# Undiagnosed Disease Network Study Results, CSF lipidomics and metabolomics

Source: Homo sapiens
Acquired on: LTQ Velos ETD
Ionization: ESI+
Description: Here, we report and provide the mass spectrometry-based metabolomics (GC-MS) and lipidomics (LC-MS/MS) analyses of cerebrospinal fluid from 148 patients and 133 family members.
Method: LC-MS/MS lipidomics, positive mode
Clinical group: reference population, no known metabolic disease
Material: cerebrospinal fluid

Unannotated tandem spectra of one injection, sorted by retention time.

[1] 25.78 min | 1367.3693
idx,M/Z,Abundance
1,119.1600,34
2,149.0450,47
3,207.0316,44
4,207.0690,49
5,223.0639,153
6,225.0442,49
7,237.0801,999
8,238.0794,222
9,239.0757,105
10,281.0496,53
11,341.0197,36
12,476.6511,33
13,772.6523,34
14,995.4254,34

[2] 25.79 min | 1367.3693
idx,M/Z,Abundance
1,311.1407,389
2,312.0589,232
3,341.0875,343
4,355.0459,662
5,356.0732,236
6,429.1322,860
7,430.1515,371
8,431.0633,266
9,459.0676,236
10,502.9993,281
11,905.2980,226
12,979.3203,231
13,1318.9458,224
14,1335.1178,999

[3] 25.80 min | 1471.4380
idx,M/Z,Abundance
1,159.0970,45
2,163.0615,49
3,207.0309,52
4,207.0693,60
5,223.0645,172
6,224.0645,43
7,237.0800,999
8,238.0812,153
9,239.0766,79
10,273.0831,43
11,311.0992,54
12,532.8529,44
13,880.1895,44
14,1418.9392,42

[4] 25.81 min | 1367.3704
idx,M/Z,Abundance
1,149.0458,65
2,207.0691,68
3,221.0840,40
4,223.0647,125
5,225.0456,46
6,237.0799,999
7,238.0806,170
8,261.7343,41
9,299.0597,56
10,341.0153,66
11,355.0701,61
12,473.2467,45
13,1027.4922,41
14,1350.9287,43

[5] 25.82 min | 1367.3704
idx,M/Z,Abundance
1,311.0548,329
2,341.0147,411
3,355.0576,779
4,371.1204,280
5,429.0828,670
6,430.0386,274
7,503.1761,277
8,504.1505,358
9,607.1179,258
10,608.1219,343
11,903.5354,305
12,978.2825,283
13,1276.2925,842
14,1334.1798,999

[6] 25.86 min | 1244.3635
idx,M/Z,Abundance
1,911.0969,352
2,1199.6282,160
3,1207.6837,519
4,1210.0901,86
5,1212.6962,146
6,1217.6088,347
7,1228.1029,550
8,1229.4954,999

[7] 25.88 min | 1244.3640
idx,M/Z,Abundance
1,735.6595,435
2,765.7296,484
3,1061.9741,709
4,1185.3705,180
5,1190.2928,130
6,1191.1658,363
7,1200.9788,190
8,1208.1694,837
9,1209.8895,551
10,1220.5553,143
11,1227.6035,999

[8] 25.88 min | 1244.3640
idx,M/Z,Abundance
1,428.8929,182
2,893.6773,207
3,985.8884,60
4,1186.7931,366
5,1197.8596,205
6,1205.3154,215
7,1207.0886,115
8,1226.1964,999
9,1226.9415,102
10,1227.7950,158

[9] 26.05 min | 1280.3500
idx,M/Z,Abundance
1,281.0065,451
2,283.0096,241
3,341.0564,271
4,355.0376,999
5,356.0581,689
6,357.0140,773
7,429.0705,742
8,430.0625,648
9,431.0489,828
10,503.0541,425
11,504.0734,331
12,505.0260,544
13,506.1151,244
14,1263.0271,489

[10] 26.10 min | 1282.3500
idx,M/Z,Abundance
1,281.0837,459
2,355.0463,620
3,356.1040,731
4,357.0655,680
5,358.0987,455
6,359.2305,361
7,429.0840,508
8,430.0722,444
9,431.1638,999
10,432.1097,604
11,505.2252,495
12,507.1617,346
13,1264.5471,373
14,1265.4432,410

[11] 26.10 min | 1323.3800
idx,M/Z,Abundance
1,325.9777,133
2,354.9747,206
3,356.2290,90
4,599.9154,167
5,1052.2682,661
6,1070.1532,266
7,1264.1426,245
8,1272.7382,138
9,1282.5181,648
10,1286.8713,229
11,1294.4758,999
12,1304.4257,142
13,1305.8407,180
14,1309.3732,207

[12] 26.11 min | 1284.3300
idx,M/Z,Abundance
1,283.0883,401
2,344.1065,400
3,355.0927,468
4,356.1326,659
5,357.1079,851
6,358.1076,688
7,359.0022,387
8,430.2043,415
9,431.1376,999
10,432.1927,633
11,433.1110,839
12,505.0601,400
13,506.1016,405
14,1267.2452,582

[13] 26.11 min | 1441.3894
idx,M/Z,Abundance
1,149.0453,83
2,163.0606,44
3,207.0699,81
4,221.0848,71
5,223.0642,116
6,237.0800,999
7,238.0808,185
8,239.0803,46
9,299.0622,63
10,311.0948,55
11,341.0166,57
12,670.3736,40
13,780.2604,39
14,949.5641,48

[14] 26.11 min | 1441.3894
idx,M/Z,Abundance
1,354.9853,491
2,357.1412,186
3,385.3262,195
4,429.1292,409
5,430.1992,152
6,431.2260,158
7,503.0303,164
8,505.1154,147
9,904.5031,137
10,979.0577,206
11,1052.3724,171
12,1284.3917,181
13,1351.3187,193
14,1409.2720,999

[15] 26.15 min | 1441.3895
idx,M/Z,Abundance
1,149.0452,77
2,163.0605,68
3,207.0677,67
4,221.0844,85
5,223.0638,170
6,225.0442,50
7,237.0799,999
8,238.0796,151
9,281.0499,87
10,285.0097,76
11,299.0599,55
12,341.0193,45
13,355.0728,57
14,359.0341,61

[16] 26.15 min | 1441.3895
idx,M/Z,Abundance
1,311.0261,231
2,341.0071,221
3,355.0063,750
4,356.0628,186
5,429.1510,888
6,430.0192,304
7,503.0954,415
8,504.1140,283
9,533.1410,219
10,829.3737,192
11,977.3230,281
12,1052.4956,207
13,1350.4333,579
14,1408.3484,999

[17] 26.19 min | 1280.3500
idx,M/Z,Abundance
1,281.0595,501
2,282.9857,463
3,355.0327,999
4,356.1124,627
5,357.0975,838
6,358.0533,285
7,429.0864,902
8,430.1395,584
9,431.1789,746
10,503.1110,347
11,504.1702,478
12,505.2169,828
13,506.0798,366
14,1263.0426,734

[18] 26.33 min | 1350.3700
idx,M/Z,Abundance
1,149.0452,492
2,207.0329,201
3,221.0849,894
4,225.0433,470
5,239.0962,243
6,266.9999,187
7,281.0519,798
8,285.0105,248
9,299.0623,500
10,341.0185,696
11,355.0709,999
12,359.0297,387
13,415.0377,330
14,429.0905,308

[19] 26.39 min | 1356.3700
idx,M/Z,Abundance
1,341.0747,284
2,343.0401,349
3,355.0994,758
4,356.1824,575
5,357.0199,765
6,358.0610,368
7,359.0919,266
8,429.1174,632
9,430.0784,698
10,431.0613,999
11,432.0795,601
12,433.0721,293
13,505.0698,485
14,1339.3197,317

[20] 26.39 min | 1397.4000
idx,M/Z,Abundance
1,326.9670,229
2,429.0588,242
3,952.3024,310
4,1169.0077,287
5,1265.9677,657
6,1290.3910,131
7,1331.9625,406
8,1336.4219,133
9,1337.3796,81
10,1338.9773,322
11,1340.9790,999
12,1344.8148,194
13,1362.9578,211
14,1370.9078,106

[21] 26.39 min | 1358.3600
idx,M/Z,Abundance
1,341.0367,8
2,343.0317,8
3,355.1026,8
4,356.0776,7
5,357.1381,14
6,358.0923,12
7,359.1639,9
8,430.1402,11
9,431.1272,22
10,432.0930,14
11,433.0598,16
12,506.0798,11
13,1340.8514,11
14,1358.3513,999

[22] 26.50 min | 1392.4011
idx,M/Z,Abundance
1,597.0880,362
2,782.0426,321
3,840.0035,226
4,860.7504,459
5,1266.8003,500
6,1277.6929,158
7,1328.6194,637
8,1333.8311,999
9,1338.5573,114
10,1345.1042,798
11,1348.5273,423
12,1375.8903,635

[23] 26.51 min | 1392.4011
idx,M/Z,Abundance
1,985.8425,114
2,1029.7509,289
3,1058.1141,218
4,1089.9993,627
5,1170.7595,190
6,1297.0895,125
7,1327.2360,127
8,1329.5289,388
9,1345.3945,565
10,1354.4470,374
11,1356.0425,425
12,1373.2802,329
13,1374.2932,804
14,1375.0537,999

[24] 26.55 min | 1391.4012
idx,M/Z,Abundance
1,1131.9523,287
2,1306.7961,509
3,1309.8086,340
4,1325.8859,999
5,1328.8839,704
6,1331.0376,377
7,1332.1448,691
8,1334.1418,328
9,1351.2733,383
10,1355.9305,525
11,1360.8621,380
12,1366.4380,729
13,1374.0292,770
14,1376.7474,352

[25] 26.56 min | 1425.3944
idx,M/Z,Abundance
1,147.0665,203
2,149.0453,819
3,207.0332,325
4,221.0850,917
5,225.0435,873
6,239.0955,261
7,266.9997,250
8,281.0523,999
9,282.0538,226
10,285.0102,402
11,299.0621,573
12,341.0191,702
13,355.0715,462
14,359.0298,410

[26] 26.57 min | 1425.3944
idx,M/Z,Abundance
1,147.0659,320
2,149.0451,848
3,207.0324,320
4,221.0847,903
5,225.0435,862
6,239.0952,231
7,266.9989,359
8,281.0517,999
9,285.0099,450
10,299.0621,613
11,341.0184,781
12,355.0702,515
13,359.0294,477
14,415.0365,227

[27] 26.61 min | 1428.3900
idx,M/Z,Abundance
1,327.0807,133
2,341.0409,334
3,342.0173,163
4,343.0219,165
5,355.0793,702
6,356.1301,352
7,357.0737,520
8,429.0896,999
9,430.1014,560
10,431.1230,475
11,432.0989,179
12,503.1498,445
13,504.0590,291
14,505.1740,347

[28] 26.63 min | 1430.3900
idx,M/Z,Abundance
1,149.0454,939
2,187.8002,502
3,221.0841,754
4,222.0863,627
5,224.2474,464
6,225.0430,999
7,281.0527,813
8,282.0479,615
9,285.0105,785
10,343.0174,595
11,527.5783,455
12,636.4063,436
13,683.3269,441
14,905.3020,521

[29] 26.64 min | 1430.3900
idx,M/Z,Abundance
1,341.0272,278
2,343.0424,272
3,355.0879,391
4,356.0699,481
5,357.1241,653
6,358.1056,339
7,429.1068,566
8,430.0933,682
9,431.0823,999
10,432.1260,479
11,433.0544,308
12,505.1545,349
13,506.1328,415
14,1413.1836,289

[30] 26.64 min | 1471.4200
idx,M/Z,Abundance
1,431.0402,512
2,637.1918,401
3,691.4028,392
4,1107.2838,468
5,1323.0417,654
6,1402.9976,187
7,1412.3484,179
8,1413.1370,999
9,1418.7333,507
10,1424.7208,589
11,1436.1527,410
12,1438.8817,327
13,1440.6443,155
14,1456.3669,553

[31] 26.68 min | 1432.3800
idx,M/Z,Abundance
1,343.0061,400
2,355.1281,319
3,356.0166,405
4,357.1243,642
5,358.0928,344
6,429.1192,575
7,430.1389,477
8,431.1371,999
9,432.0882,933
10,433.1187,754
11,434.2177,322
12,505.0675,420
13,506.0809,523
14,1414.7675,317

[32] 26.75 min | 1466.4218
idx,M/Z,Abundance
1,1191.4692,431
2,1192.2211,384
3,1213.9840,480
4,1261.3918,618
5,1341.3165,367
6,1359.5981,275
7,1402.3370,765
8,1405.8944,281
9,1408.5376,885
10,1412.3423,829
11,1423.0940,334
12,1424.3951,261
13,1434.9783,400
14,1447.2264,999

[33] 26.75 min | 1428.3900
idx,M/Z,Abundance
1,341.0492,445
2,343.0317,270
3,355.1039,892
4,356.0692,272
5,356.9867,679
6,358.0293,231
7,429.0693,999
8,430.1749,689
9,431.1597,823
10,432.1657,488
11,433.1624,258
12,503.1271,380
13,504.0345,565
14,505.1119,409

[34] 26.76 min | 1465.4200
idx,M/Z,Abundance
1,528.6333,171
2,837.8489,509
3,1142.8816,249
4,1337.8998,99
5,1368.3713,125
6,1372.0985,65
7,1400.0924,265
8,1404.5675,236
9,1406.1364,260
10,1407.7295,118
11,1435.3956,294
12,1448.0046,999
13,1450.2274,215
14,1460.4891,403

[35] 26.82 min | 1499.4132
idx,M/Z,Abundance
1,147.0654,213
2,149.0452,630
3,207.0329,259
4,221.0848,858
5,225.0435,756
6,239.0955,207
7,266.9999,270
8,281.0518,999
9,285.0109,409
10,299.0624,563
11,341.0187,579
12,355.0711,499
13,359.0296,343
14,400.9870,264

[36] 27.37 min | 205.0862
idx,M/Z,Abundance
1,204.1754,72
2,205.0877,180
3,205.1244,332
4,205.1492,162
5,205.1705,999
6,205.1964,110

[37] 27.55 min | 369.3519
idx,M/Z,Abundance
1,135.0894,499
2,147.1188,474
3,161.1466,670
4,175.1729,387
5,189.1605,528
6,203.1714,480
7,215.1608,366
8,233.2146,658
9,243.1740,999
10,257.2093,536
11,259.2220,542
12,273.2625,429
13,287.2440,587
14,369.3479,744

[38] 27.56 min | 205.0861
idx,M/Z,Abundance
1,204.1760,70
2,205.0861,190
3,205.1247,198
4,205.1500,158
5,205.1704,999
6,205.1947,95

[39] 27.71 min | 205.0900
idx,M/Z,Abundance
1,125.8419,856
2,125.9292,999
3,145.0278,959
4,148.8678,817

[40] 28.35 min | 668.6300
idx,M/Z,Abundance
1,283.2588,202
2,311.2444,234
3,369.3485,316
4,370.3359,999
5,371.3825,708
6,428.2619,28
7,568.8155,50
8,583.0778,31
9,610.4130,80
10,633.4427,50
11,650.6688,220
12,651.6688,205
13,659.4850,231
14,660.4114,84

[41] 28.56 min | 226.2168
idx,M/Z,Abundance
1,69.0723,38
2,86.1088,961
3,100.1247,999
4,126.1171,34
5,127.1666,75
6,136.1474,41
7,144.1246,33
8,166.1064,816
9,167.1652,655
10,168.1714,470
11,194.1308,45
12,208.1661,283
13,209.2347,137
14,226.2206,940

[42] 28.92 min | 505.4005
idx,M/Z,Abundance
1,253.0406,84
2,371.2318,33
3,377.7135,43
4,393.1415,40
5,417.4385,36
6,420.0784,33
7,429.3874,28
8,445.2422,167
9,447.1431,96
10,449.3185,27
11,459.2521,30
12,487.4472,234
13,488.2808,169
14,497.0726,999

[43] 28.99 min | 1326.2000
idx,M/Z,Abundance
1,673.9547,26
2,893.9533,21
3,961.0875,22
4,1131.0452,19
5,1183.4565,19
6,1267.0165,24
7,1268.1912,36
8,1288.4487,30
9,1290.9861,25
10,1296.2087,108
11,1307.2843,41
12,1308.0552,50
13,1309.0739,30
14,1326.2003,999

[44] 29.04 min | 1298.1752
idx,M/Z,Abundance
1,673.6722,93
2,966.2770,88
3,1044.7515,102
4,1047.6830,102
5,1148.6232,101
6,1213.1881,98
7,1239.8323,228
8,1262.8665,86
9,1267.0663,136
10,1269.0819,135
11,1279.0909,999
12,1281.0675,343
13,1282.2053,178
14,1283.8239,152

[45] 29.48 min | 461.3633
idx,M/Z,Abundance
1,83.1046,85
2,85.0905,368
3,99.0459,435
4,141.1120,781
5,148.9648,111
6,155.1072,623
7,289.1003,999
8,303.0886,812
9,307.1586,370
10,321.1658,294
11,401.3141,82
12,403.1566,100
13,443.2985,103
14,452.8925,103

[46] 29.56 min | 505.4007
idx,M/Z,Abundance
1,253.0122,53
2,371.4383,55
3,386.9729,69
4,417.1072,87
5,420.1596,58
6,443.4313,46
7,445.1552,169
8,446.9459,220
9,459.6731,55
10,464.2255,51
11,470.0547,74
12,487.3703,259
13,488.3621,201
14,497.0207,999

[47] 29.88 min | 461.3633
idx,M/Z,Abundance
1,85.0935,443
2,99.0562,491
3,113.1316,67
4,141.0821,856
5,149.0258,147
6,155.0578,723
7,289.1523,999
8,303.0738,980
9,307.1270,409
10,321.2177,341
11,401.2001,59
12,403.1796,91
13,443.1247,112
14,444.2200,63

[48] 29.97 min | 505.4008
idx,M/Z,Abundance
1,320.2121,88
2,387.2069,62
3,415.1415,70
4,419.9015,96
5,420.9681,129
6,445.2627,270
7,446.2202,143
8,447.1894,218
9,469.3548,96
10,487.5082,427
11,488.5646,220
12,496.8794,921
13,497.4827,159
14,505.4045,999

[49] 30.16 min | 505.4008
idx,M/Z,Abundance
1,263.1553,64
2,331.1799,75
3,387.0947,115
4,417.3918,87
5,420.9660,151
6,443.5394,72
7,445.1906,195
8,447.0916,236
9,448.1584,80
10,469.3102,88
11,487.3133,326
12,488.2783,269
13,496.8350,999
14,497.4427,244

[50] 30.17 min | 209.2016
idx,M/Z,Abundance
1,69.1024,30
2,100.1192,232
3,123.1113,31
4,135.1156,20
5,137.0610,33
6,139.1145,452
7,149.0226,999
8,167.1315,519
9,179.0125,21
10,181.1478,28
11,182.2175,838
12,191.0811,936
13,192.2168,237
14,206.2575,48

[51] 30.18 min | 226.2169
idx,M/Z,Abundance
1,86.1035,939
2,100.1317,894
3,123.1002,229
4,140.1569,182
5,141.1467,629
6,150.1181,150
7,155.1569,87
8,166.0566,999
9,167.1286,606
10,168.1780,410
11,169.2060,140
12,180.1807,48
13,184.2241,56
14,208.1792,311

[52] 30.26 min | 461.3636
idx,M/Z,Abundance
1,85.1034,445
2,99.1278,479
3,113.1111,55
4,141.1254,762
5,148.9967,85
6,155.0722,650
7,289.0891,999
8,303.0904,837
9,307.1733,359
10,321.1484,310
11,401.2310,57
12,403.0758,93
13,443.2727,121
14,452.9753,42

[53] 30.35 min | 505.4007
idx,M/Z,Abundance
1,253.1451,113
2,283.1204,113
3,371.3289,102
4,387.1726,100
5,419.9565,224
6,421.0402,250
7,445.2430,350
8,447.3595,195
9,448.3147,98
10,469.4634,146
11,487.3270,287
12,488.2801,396
13,496.8819,999
14,497.5005,569

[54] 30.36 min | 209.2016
idx,M/Z,Abundance
1,83.0883,16
2,125.1185,24
3,138.1578,19
4,139.1689,423
5,145.0954,20
6,149.0345,826
7,150.1046,29
8,152.2007,291
9,153.1201,148
10,167.1978,351
11,168.1690,40
12,182.1969,751
13,191.0233,999
14,192.2303,125

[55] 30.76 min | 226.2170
idx,M/Z,Abundance
1,100.0567,999
2,126.1480,80
3,127.1720,80
4,140.1505,92
5,141.0936,600
6,150.1673,156
7,155.1459,40
8,166.1397,934
9,168.1776,307
10,169.1961,106
11,180.1570,53
12,184.1099,67
13,184.8877,42
14,208.1848,308

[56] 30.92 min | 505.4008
idx,M/Z,Abundance
1,253.0645,83
2,283.1438,82
3,420.2964,72
4,421.1411,98
5,431.2558,56
6,445.2358,324
7,446.1572,78
8,447.0956,272
9,448.1698,109
10,469.5091,92
11,470.3858,69
12,487.3479,255
13,488.3808,252
14,497.0024,999

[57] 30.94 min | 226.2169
idx,M/Z,Abundance
1,72.1017,100
2,86.0979,853
3,100.1309,999
4,123.1070,162
5,140.1786,70
6,141.1885,509
7,150.1671,127
8,166.0570,936
9,167.1251,634
10,168.1606,258
11,184.1463,88
12,184.9723,57
13,208.1762,209
14,209.1876,140

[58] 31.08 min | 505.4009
idx,M/Z,Abundance
1,351.1641,63
2,386.9339,78
3,389.2232,45
4,444.8285,128
5,445.6515,53
6,446.4931,62
7,447.2432,156
8,463.1604,65
9,469.1018,74
10,470.2419,54
11,487.3395,336
12,488.3238,186
13,497.0826,999
14,505.3936,798

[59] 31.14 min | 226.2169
idx,M/Z,Abundance
1,86.0908,891
2,100.1366,988
3,123.1175,181
4,127.0956,68
5,140.1561,102
6,150.1288,85
7,166.1119,999
8,167.1658,650
9,180.1647,70
10,184.1735,64
11,184.8965,50
12,193.2263,31
13,208.2350,272
14,209.1825,145

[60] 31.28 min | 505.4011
idx,M/Z,Abundance
1,221.0845,73
2,301.1521,64
3,320.1819,105
4,365.2853,71
5,371.0764,75
6,417.2768,54
7,420.8533,148
8,431.2242,51
9,445.2924,215
10,446.1707,75
11,447.2122,212
12,487.2535,254
13,488.0952,196
14,497.0172,999

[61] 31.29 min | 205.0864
idx,M/Z,Abundance
1,169.0805,131
2,205.0868,999

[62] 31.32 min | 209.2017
idx,M/Z,Abundance
1,109.1243,17
2,124.1647,202
3,126.1473,24
4,139.0589,629
5,148.9802,972
6,152.1258,363
7,153.1957,150
8,163.1622,25
9,167.0241,508
10,168.0228,29
11,182.1831,920
12,191.0634,999
13,192.2130,274
14,206.1651,23

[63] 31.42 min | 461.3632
idx,M/Z,Abundance
1,83.1062,93
2,85.1051,400
3,99.0926,465
4,141.0983,882
5,149.0573,85
6,155.0936,661
7,289.1500,934
8,303.0964,999
9,307.1441,390
10,321.2784,252
11,401.1471,67
12,403.1353,109
13,443.3164,90
14,452.9024,61

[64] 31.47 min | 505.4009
idx,M/Z,Abundance
1,387.0872,73
2,405.3177,54
3,417.1029,36
4,420.1880,51
5,420.9980,96
6,445.1427,82
7,446.2617,119
8,447.2271,138
9,448.1498,72
10,462.4629,40
11,487.3382,170
12,488.2299,122
13,496.9295,999
14,497.8398,53

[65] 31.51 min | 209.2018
idx,M/Z,Abundance
1,110.9913,22
2,113.1340,24
3,137.1560,26
4,139.1089,457
5,148.9923,999
6,149.9808,25
7,153.1210,141
8,163.2056,25
9,166.1510,73
10,167.0345,504
11,168.1961,54
12,182.1979,817
13,191.0555,951
14,192.1352,211

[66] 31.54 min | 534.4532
idx,M/Z,Abundance
1,186.0374,429
2,385.3143,189
3,419.1370,151
4,448.8297,337
5,449.6793,277
6,453.3246,156
7,474.4094,176
8,475.2027,340
9,476.0797,189
10,477.1342,335
11,498.9824,170
12,516.4337,686
13,517.3621,999
14,525.2760,154

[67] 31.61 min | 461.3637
idx,M/Z,Abundance
1,85.1151,402
2,99.0822,357
3,113.1394,71
4,141.1317,819
5,149.0214,118
6,155.1346,642
7,289.1234,999
8,303.1679,716
9,307.1750,348
10,321.1714,254
11,403.3065,92
12,443.4111,69
13,452.7147,51
14,461.3704,194

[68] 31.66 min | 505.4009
idx,M/Z,Abundance
1,282.8931,55
2,345.0751,50
3,371.1831,46
4,387.2897,65
5,389.0012,56
6,421.0874,48
7,445.2042,252
8,446.0098,57
9,447.1441,216
10,448.0686,85
11,487.3214,376
12,488.4043,207
13,494.0857,58
14,497.0698,999

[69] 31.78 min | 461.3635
idx,M/Z,Abundance
1,83.0684,81
2,85.0841,373
3,99.0609,405
4,113.1039,62
5,141.1229,759
6,148.9702,85
7,155.1277,638
8,289.0833,999
9,303.0853,831
10,307.1743,359
11,321.2404,302
12,401.1946,57
13,403.1991,110
14,443.2911,81

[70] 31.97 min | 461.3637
idx,M/Z,Abundance
1,99.1012,447
2,141.1419,867
3,149.0264,92
4,155.1494,646
5,167.0909,36
6,289.1617,999
7,303.1017,895
8,307.1589,410
9,321.1814,318
10,401.2042,67
11,403.1578,116
12,443.2339,79
13,444.3372,40
14,452.9112,67

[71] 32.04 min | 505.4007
idx,M/Z,Abundance
1,253.0302,97
2,268.8629,90
3,387.1503,115
4,420.0726,90
5,421.1774,146
6,445.0254,216
7,445.9820,79
8,447.1942,229
9,448.1666,78
10,461.2285,105
11,487.2787,400
12,488.2007,248
13,496.8093,999
14,497.4581,450

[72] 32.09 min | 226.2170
idx,M/Z,Abundance
1,57.9255,31
2,86.1209,843
3,100.1276,894
4,140.1795,70
5,141.1111,491
6,150.1960,116
7,152.0632,40
8,155.1518,48
9,166.1276,999
10,169.1181,134
11,180.0523,67
12,185.1089,32
13,208.1323,296
14,209.1761,108

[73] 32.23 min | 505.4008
idx,M/Z,Abundance
1,387.0874,104
2,388.2474,73
3,401.6952,80
4,419.8247,148
5,420.8998,119
6,423.0545,80
7,445.1692,258
8,446.0552,152
9,447.1325,196
10,461.1228,72
11,487.3008,331
12,488.2163,253
13,496.7624,999
14,497.4335,524

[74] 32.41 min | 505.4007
idx,M/Z,Abundance
1,281.1397,55
2,282.0878,39
3,389.2547,45
4,417.1641,58
5,420.8545,83
6,445.1994,134
7,446.1011,128
8,447.2033,151
9,448.0940,54
10,469.4709,53
11,478.7656,37
12,487.2971,235
13,488.3506,150
14,497.0757,999

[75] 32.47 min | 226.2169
idx,M/Z,Abundance
1,72.0317,70
2,86.1005,730
3,100.0673,832
4,126.1348,29
5,140.1625,84
6,141.0874,377
7,151.1487,18
8,166.1086,999
9,180.1286,41
10,184.1083,42
11,184.9996,60
12,208.1192,256
13,209.1354,65
14,226.2207,659

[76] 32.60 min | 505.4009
idx,M/Z,Abundance
1,319.8889,150
2,355.0594,99
3,370.7776,90
4,387.2365,170
5,420.9799,89
6,445.2315,264
7,446.0905,256
8,447.2587,492
9,461.3830,109
10,464.1644,116
11,487.3890,523
12,488.3887,342
13,496.8968,999
14,497.5133,510

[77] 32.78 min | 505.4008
idx,M/Z,Abundance
1,253.1319,83
2,387.1603,64
3,389.8387,48
4,417.3938,54
5,420.1144,47
6,421.1813,53
7,445.1471,97
8,446.1422,72
9,447.2079,159
10,448.1288,42
11,469.2908,54
12,487.2638,160
13,488.2404,168
14,497.0302,999

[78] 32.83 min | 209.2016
idx,M/Z,Abundance
1,124.1195,156
2,125.1421,28
3,135.1350,43
4,139.1654,429
5,149.0077,999
6,152.1714,377
7,153.1740,151
8,163.1329,38
9,167.1579,484
10,182.1639,596
11,182.8157,34
12,191.0533,847
13,192.2218,202
14,209.2046,447

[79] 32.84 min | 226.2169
idx,M/Z,Abundance
1,86.1147,803
2,100.1295,901
3,123.1477,178
4,141.1420,493
5,142.1705,45
6,150.0903,104
7,155.1924,77
8,166.0991,999
9,167.2026,583
10,168.1723,260
11,193.1581,33
12,208.2281,306
13,209.1944,85
14,226.2199,744

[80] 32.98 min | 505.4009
idx,M/Z,Abundance
1,253.1237,58
2,320.1944,87
3,387.1267,90
4,389.1613,48
5,405.1361,45
6,417.4143,47
7,419.9593,90
8,421.0020,94
9,423.4311,71
10,445.0766,177
11,447.1501,251
12,487.4023,251
13,488.2989,223
14,497.0551,999

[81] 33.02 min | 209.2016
idx,M/Z,Abundance
1,124.1613,176
2,125.1295,24
3,135.1339,17
4,139.1239,587
5,149.0390,999
6,150.0891,19
7,151.1530,48
8,152.1970,318
9,153.0951,135
10,167.0287,533
11,167.8581,23
12,189.9236,30
13,191.0516,977
14,206.2591,33

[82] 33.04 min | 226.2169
idx,M/Z,Abundance
1,100.1367,882
2,108.1065,39
3,123.1311,151
4,127.1713,63
5,141.1268,580
6,150.1855,125
7,165.1176,43
8,166.1086,999
9,167.1643,641
10,169.1996,126
11,180.2104,66
12,185.1628,35
13,208.1110,251
14,209.2335,120

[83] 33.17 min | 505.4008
idx,M/Z,Abundance
1,281.2737,58
2,389.1505,60
3,417.3587,111
4,420.1958,56
5,428.2948,99
6,445.2619,216
7,446.1243,89
8,447.0968,353
9,448.2000,143
10,469.3412,56
11,487.4030,246
12,488.4022,233
13,496.8087,999
14,497.4249,603

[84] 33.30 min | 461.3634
idx,M/Z,Abundance
1,83.0687,73
2,85.0585,344
3,99.0643,354
4,141.0730,742
5,148.9995,84
6,155.0738,645
7,289.0941,999
8,303.0789,786
9,307.2030,293
10,321.1646,302
11,401.0737,82
12,403.0439,100
13,443.2877,81
14,452.8463,65

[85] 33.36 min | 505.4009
idx,M/Z,Abundance
1,253.1397,44
2,419.8624,65
3,421.0073,112
4,431.1875,48
5,445.2978,193
6,446.2996,73
7,447.2583,182
8,448.0389,71
9,463.1925,54
10,469.5107,82
11,487.3815,227
12,488.2257,148
13,497.0697,999
14,499.0921,49

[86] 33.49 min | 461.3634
idx,M/Z,Abundance
1,85.0863,449
2,99.0655,460
3,113.1431,66
4,141.0837,855
5,149.0177,104
6,155.0952,705
7,289.0966,999
8,303.2374,964
9,307.1507,413
10,321.1281,342
11,401.1490,83
12,403.1917,134
13,443.2744,121
14,452.8279,75

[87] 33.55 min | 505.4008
idx,M/Z,Abundance
1,329.2236,59
2,419.4977,54
3,420.8187,89
4,423.2126,43
5,445.0888,124
6,446.0209,57
7,447.0397,100
8,459.5617,51
9,461.3295,52
10,463.3798,41
11,475.4213,47
12,487.2565,234
13,488.2719,122
14,497.0123,999

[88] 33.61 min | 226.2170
idx,M/Z,Abundance
1,72.0835,112
2,86.1171,794
3,100.1375,768
4,123.0861,172
5,126.1233,50
6,150.1913,124
7,154.1641,36
8,155.1827,28
9,166.1005,999
10,167.1276,506
11,184.1981,67
12,185.0520,27
13,208.2104,218
14,209.2147,77

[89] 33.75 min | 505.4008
idx,M/Z,Abundance
1,253.0906,57
2,387.1879,84
3,389.1519,57
4,421.1029,90
5,423.1866,70
6,431.4755,53
7,445.2121,167
8,446.2028,56
9,447.1587,301
10,448.0721,81
11,470.2329,53
12,487.4642,450
13,488.4724,179
14,496.9882,999

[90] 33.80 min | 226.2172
idx,M/Z,Abundance
1,128.0986,20
2,140.1118,85
3,141.1513,442
4,150.1573,80
5,152.0529,25
6,156.2056,24
7,165.1252,36
8,166.1227,999
9,167.2162,502
10,180.1832,42
11,184.2025,70
12,193.2431,24
13,208.1646,263
14,209.0772,69

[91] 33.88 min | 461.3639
idx,M/Z,Abundance
1,83.0848,69
2,85.0865,335
3,99.0735,420
4,113.0653,69
5,141.0972,701
6,148.9538,88
7,155.1359,589
8,289.0305,999
9,303.1061,796
10,307.1217,332
11,321.1798,322
12,401.0913,81
13,403.1275,76
14,452.7571,70

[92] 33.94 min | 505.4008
idx,M/Z,Abundance
1,355.8761,41
2,364.7316,54
3,389.2568,65
4,420.3712,43
5,421.0137,81
6,423.3902,37
7,445.1378,115
8,446.3022,80
9,447.2516,165
10,448.2951,44
11,461.5058,36
12,487.2610,278
13,488.3855,182
14,497.0657,999

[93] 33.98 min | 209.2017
idx,M/Z,Abundance
1,121.0957,13
2,125.1434,34
3,126.0262,17
4,138.1456,15
5,139.1781,557
6,140.0527,20
7,149.0539,870
8,165.1941,27
9,167.0829,681
10,173.2112,33
11,181.1342,45
12,182.2328,834
13,191.0202,999
14,206.2244,44

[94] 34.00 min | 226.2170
idx,M/Z,Abundance
1,72.0668,116
2,86.1130,755
3,100.1070,648
4,123.1429,126
5,140.1129,83
6,141.0741,465
7,150.1803,86
8,166.0841,999
9,167.1169,455
10,168.1759,199
11,184.1013,69
12,185.0683,49
13,208.0977,208
14,209.0854,112
